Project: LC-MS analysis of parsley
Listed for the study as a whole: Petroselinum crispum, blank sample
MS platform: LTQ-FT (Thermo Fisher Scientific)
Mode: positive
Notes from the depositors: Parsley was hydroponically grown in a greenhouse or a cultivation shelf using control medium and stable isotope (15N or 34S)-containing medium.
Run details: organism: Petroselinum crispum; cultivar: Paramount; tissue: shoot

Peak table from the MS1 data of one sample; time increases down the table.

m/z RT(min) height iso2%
183.0861 5.14 2.9e4 -
172.1694 5.21 3.7e4 -
225.0966 5.21 2.2e4 -
207.0860 5.27 1.5e4 -
227.9824 5.45 1.8e4 -
182.9849 5.45 1.1e4 -
249.2057 5.70 2.8e4 -
391.2834 5.77 5.2e4 -
199.9876 5.83 2.4e4 -
392.2867 6.15 1.4e4 -
266.2321 6.33 2.4e4 -
324.2060 7.03 2.7e4 -
304.2478 7.87 1.1e4 -
436.3411 7.99 2.6e4 -
294.2633 8.33 1.4e4 -
287.2212 8.58 1.6e4 -
226.0498 9.48 2.7e4 -
849.9793 9.73 1.3e5 -
169.0456 9.73 1.0e5 -
174.0245 9.73 8.5e4 -
283.0256 9.77 1.0e5 -
423.9532 9.77 1.0e5 -
199.0379 9.77 6.8e4 -
218.9835 9.83 1.2e5 -
190.0021 9.88 1.5e5 -
210.0720 9.88 9.9e4 -
439.9316 9.88 7.6e4 -
299.0027 9.88 6.7e4 -
185.0232 9.94 1.1e5 -
239.9664 9.94 8.7e4 -
146.0298 9.94 6.5e4 -
167.0127 9.99 2.1e5 -
208.0391 9.99 1.6e5 -
234.9610 9.99 1.4e5 -
369.9238 9.99 9.8e4 -
394.9736 9.99 9.1e4 -
483.9037 9.99 8.4e4 -
296.9708 10.04 1.4e5 -
371.9561 10.04 8.7e4 -
285.9717 10.04 8.6e4 -
249.2057 10.28 2.2e4 -
266.2321 10.42 1.4e4 -
287.2210 10.42 1.1e4 -
147.1126 10.48 3.4e4 -
324.2060 10.48 2.6e4 -
391.2832 10.52 3.0e4 -
642.8303 10.73 3.4e4 -
610.7187 10.81 1.1e5 -
661.6862 10.81 6.1e4 -
325.1777 10.89 2.5e4 -
716.6097 10.97 2.0e5 -
466.7240 10.97 1.8e5 -
550.6862 10.97 1.6e5 -
212.8422 10.97 1.6e5 -
245.1147 10.97 1.5e4 -
718.6085 11.04 1.5e5 -
287.1619 11.04 5.6e4 -
202.0297 11.04 3.2e4 -
888.5243 11.12 6.5e4 -
429.2402 11.12 4.2e4 -
360.8327 11.12 3.0e4 -
610.7186 11.19 1.2e5 -
442.7963 11.19 1.2e5 -
694.6803 11.19 1.1e5 -
862.6045 11.19 8.8e4 -
864.6011 11.19 7.9e4 -
780.6388 11.19 7.7e4 -
542.8259 11.19 6.4e4 -
586.7121 11.19 5.7e4 -
703.6661 11.19 5.1e4 -
528.7558 11.19 4.4e4 -
787.6265 11.19 4.3e4 -
711.1550 11.19 1.2e4 -
358.8342 11.26 1.2e5 -
526.7569 11.26 1.1e5 -
778.6423 11.26 1.1e5 -
879.5735 11.26 1.1e5 -
584.7126 11.26 1.1e5 -
670.6713 11.26 1.1e5 -
752.6324 11.26 1.0e5 -
274.8732 11.26 9.5e4 -
612.7176 11.26 6.8e4 -
336.9486 11.26 6.0e4 -
948.5764 11.26 5.8e4 -
965.5244 11.26 4.6e4 -
294.8432 11.26 4.4e4 -
444.7938 11.26 4.0e4 -
190.9121 11.26 3.5e4 -
662.6832 11.26 3.2e4 -
712.1555 11.26 2.9e4 -
884.5397 11.32 1.9e5 -
631.6716 11.32 6.6e4 -
715.6309 11.32 5.1e4 -
170.9281 11.32 3.8e4 -
276.8715 11.32 1.9e4 -
886.5378 11.37 1.9e5 -
968.5034 11.37 1.6e5 -
714.6451 11.37 1.6e5 -
798.6053 11.37 1.6e5 -
466.7344 11.37 1.4e5 -
672.6549 11.37 1.1e5 -
1054.4518 11.37 9.4e4 -
756.6152 11.37 9.2e4 -
1052.4605 11.37 8.9e4 -
671.6579 11.37 8.0e4 -
840.5750 11.37 7.9e4 -
755.6181 11.37 7.7e4 -
1136.4330 11.37 5.9e4 -
923.5399 11.37 4.2e4 -
669.6724 11.43 1.7e5 -
753.6339 11.43 1.5e5 -
882.5698 11.43 1.4e5 -
668.6737 11.43 1.3e5 -
966.5273 11.43 9.9e4 -
797.6021 11.43 8.3e4 -
881.5659 11.43 7.6e4 -
839.5819 11.43 7.3e4 -
696.6801 11.43 7.1e4 -
921.5557 11.43 6.3e4 -
1130.4488 11.43 6.0e4 -
1049.4835 11.43 3.3e4 -
964.5317 11.48 2.0e5 -
168.9299 11.48 2.0e5 -
962.5355 11.48 1.9e5 -
585.7124 11.48 1.3e5 -
546.7288 11.48 1.3e5 -
462.7663 11.48 1.1e5 -
916.5440 11.48 6.0e4 -
311.0771 11.48 4.0e4 -
483.8724 11.48 3.5e4 -
651.7948 11.48 3.4e4 -
315.9491 11.48 3.3e4 -
227.1153 11.52 6.9e4 -
527.1479 11.76 1.1e5 -
328.1234 12.11 1.7e5 -
134.0809 12.11 7.0e4 -
309.1284 12.25 1.4e5 -
520.1868 12.29 6.3e4 -
266.1231 12.37 1.1e5 -
413.1052 12.37 9.2e4 -
281.0629 12.41 7.5e4 -
727.2256 12.44 2.2e5 -
249.0367 12.44 1.2e5 -
866.3330 12.49 2.1e5 -
725.2101 12.49 1.7e5 -
198.0968 12.49 8.0e4 -
359.1398 12.49 6.8e4 -
163.0599 12.49 6.0e4 -
228.1077 12.49 5.4e4 -
219.0263 12.53 2.0e5 -
669.2421 12.53 2.0e5 -
204.0864 12.53 1.4e5 -
723.1985 12.53 8.3e4 -
177.0615 12.53 6.6e4 -
702.2645 12.53 6.2e4 -
355.1233 12.53 4.9e4 -
487.1655 12.58 1.5e5 -
1026.3692 12.58 1.5e5 -
864.3180 12.58 1.2e5 -
402.1613 12.58 4.5e4 -
193.0707 12.58 3.4e4 -
681.2291 12.61 1.8e5 -
225.0966 12.61 9.3e4 -
203.1501 12.61 4.9e4 -
324.2059 12.61 3.3e4 -
659.2586 12.65 1.3e5 -
857.2506 12.65 8.6e4 -
651.2456 12.65 5.5e4 -
639.2346 12.65 4.0e4 -
315.1279 12.68 2.0e5 -
153.0756 12.68 7.7e4 -
521.1940 12.68 6.2e4 -
727.2263 12.68 4.0e4 -
221.0656 12.68 1.9e4 -
332.1546 12.72 1.1e5 -
629.2484 12.72 7.8e4 -
462.1800 12.72 4.4e4 -
695.2010 12.74 6.1e4 -
246.1443 12.74 5.2e4 -
207.0860 12.74 4.6e4 -
1189.4182 12.81 7.3e4 -
323.0736 12.85 1.6e5 -
330.1389 12.85 1.3e5 -
302.1440 12.85 6.3e4 -
813.2437 12.85 3.0e4 -
172.1696 12.85 2.3e4 -
693.1827 12.88 1.0e5 -
519.1774 12.88 7.9e4 -
285.1175 12.88 6.9e4 -
627.2321 12.88 3.7e4 -
618.2339 12.93 2.0e5 -
295.1018 12.93 9.4e4 -
476.1923 12.98 5.3e4 -
457.1551 12.98 3.2e4 -
1027.3587 13.02 1.3e5 -
523.1770 13.02 7.1e4 -
846.3075 13.02 5.5e4 -
186.0755 13.02 1.9e4 -
847.2911 13.07 1.1e5 -
811.2709 13.07 9.2e4 -
